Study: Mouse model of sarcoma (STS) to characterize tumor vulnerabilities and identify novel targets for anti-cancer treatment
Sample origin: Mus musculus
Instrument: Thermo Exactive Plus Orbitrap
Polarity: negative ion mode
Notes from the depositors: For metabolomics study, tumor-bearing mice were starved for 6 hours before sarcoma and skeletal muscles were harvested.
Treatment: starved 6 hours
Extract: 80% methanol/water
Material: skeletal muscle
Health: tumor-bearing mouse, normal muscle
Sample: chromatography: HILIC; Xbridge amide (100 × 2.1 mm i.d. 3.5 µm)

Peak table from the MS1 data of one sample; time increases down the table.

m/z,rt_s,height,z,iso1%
197.026,90,1.5e5,-,-
153.019,90,1.4e5,-,-
609.331,90,9.4e4,1,40
84.802,90,8.6e4,-,-
241.072,90,7.9e4,2,23
279.034,90,7.8e4,-,-
381.247,90,7.2e4,-,-
79.955,90,6.4e4,-,-
341.180,90,6.3e4,-,-
679.411,90,5.9e4,-,-
421.203,90,5.8e4,-,-
289.090,90,5.6e4,-,-
74.290,90,5.4e4,-,-
239.073,90,4.9e4,-,-
321.153,90,4.7e4,-,-
335.169,90,4.3e4,-,-
107.050,90,3.9e4,-,-
81.548,90,3.6e4,-,-
79.517,90,3.5e4,-,-
78.045,90,2.5e4,-,-
211.042,90,1.8e4,-,-
253.089,90,1.7e4,-,-
170.003,90,1.6e4,-,-
303.106,90,1.5e4,-,-
267.099,90,1.3e4,-,-
423.161,90,1.2e4,-,-
83.022,90,9.3e3,-,-
112.052,91,2.0e5,-,-
281.122,91,1.4e5,1,15
269.122,91,9.4e4,-,-
501.314,91,6.0e4,1,29
465.304,91,5.9e4,-,-
327.164,91,5.2e4,-,-
355.195,91,4.1e4,-,-
307.138,91,3.9e4,-,-
255.106,91,3.4e4,-,-
673.360,91,3.0e4,-,-
155.987,91,1.8e4,-,-
213.001,91,1.5e4,-,-
397.197,91,1.4e4,-,-
